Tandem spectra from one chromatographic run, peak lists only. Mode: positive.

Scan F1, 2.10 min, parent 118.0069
100.080 : 71%
108.038 : 100%
116.006 : 93%

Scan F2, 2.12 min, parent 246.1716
88.100 : 8%
135.057 : 18%
135.845 : 4%
144.099 : 19%
145.104 : 18%
187.097 : 27%
188.094 : 11%
192.026 : 18%
192.142 : 26%
235.061 : 12%
246.172 : 100%

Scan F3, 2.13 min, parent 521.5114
119.853 : 16%
265.184 : 24%
345.036 : 18%
351.021 : 13%
358.200 : 26%
374.423 : 41%
386.475 : 26%
388.045 : 39%
407.199 : 22%
417.778 : 13%
425.910 : 24%
448.797 : 18%
452.944 : 18%
452.974 : 24%
474.234 : 16%
498.490 : 40%
498.999 : 28%
499.159 : 21%
507.498 : 100%
510.082 : 8%

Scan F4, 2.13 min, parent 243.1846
86.090 : 19%
103.103 : 22%
123.113 : 18%
152.957 : 18%
183.176 : 26%
200.003 : 26%
201.141 : 28%
212.139 : 33%
223.141 : 19%
226.233 : 31%
227.200 : 24%
243.185 : 100%

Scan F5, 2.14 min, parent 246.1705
85.031 : 23%
86.098 : 17%
135.053 : 33%
136.057 : 25%
156.107 : 15%
187.100 : 22%
197.008 : 26%
206.826 : 13%
214.128 : 7%
219.275 : 22%
222.150 : 22%
226.062 : 22%
227.077 : 25%
235.083 : 32%
246.170 : 100%

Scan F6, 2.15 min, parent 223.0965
101.947 : 30%
135.084 : 18%
137.140 : 33%
156.988 : 30%
182.942 : 28%
188.125 : 44%
198.953 : 24%
200.130 : 28%
223.094 : 100%

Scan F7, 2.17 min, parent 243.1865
85.027 : 69%
86.099 : 100%
102.090 : 78%
123.128 : 49%
166.077 : 22%
199.110 : 55%
212.046 : 38%
217.075 : 73%
219.095 : 35%
220.027 : 65%
222.020 : 74%

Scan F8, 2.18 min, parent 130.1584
102.950 : 30%
113.059 : 17%
116.002 : 86%
123.042 : 49%
127.009 : 100%
130.160 : 22%

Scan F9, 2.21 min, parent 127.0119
84.961 : 68%
108.912 : 33%
118.005 : 100%

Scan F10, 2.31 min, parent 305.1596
137.062 : 25%
171.097 : 11%
176.063 : 13%
179.081 : 15%
193.084 : 13%
204.126 : 4%
214.058 : 15%
223.020 : 15%
244.093 : 13%
256.025 : 14%
259.079 : 5%
263.910 : 12%
283.052 : 11%
294.772 : 14%
303.108 : 14%
303.180 : 15%
305.156 : 100%

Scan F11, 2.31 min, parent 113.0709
86.063 : 100%
113.069 : 41%

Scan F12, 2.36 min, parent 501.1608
154.098 : 21%
169.115 : 14%
209.048 : 12%
273.067 : 17%
279.081 : 16%
290.861 : 11%
309.242 : 11%
323.223 : 17%
354.813 : 14%
356.107 : 17%
363.330 : 16%
379.939 : 16%
392.075 : 13%
395.062 : 14%
413.468 : 23%
419.878 : 20%
439.943 : 16%
481.242 : 18%
483.155 : 17%
494.398 : 10%
499.270 : 18%
501.162 : 100%

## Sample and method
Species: Homo sapiens
Acquired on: maXis
Extract: ethanol-water (1:1)
Clinical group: healthy
Material: hand skin swab
Method: C18 reverse phase, ESI positive, maXis
Title: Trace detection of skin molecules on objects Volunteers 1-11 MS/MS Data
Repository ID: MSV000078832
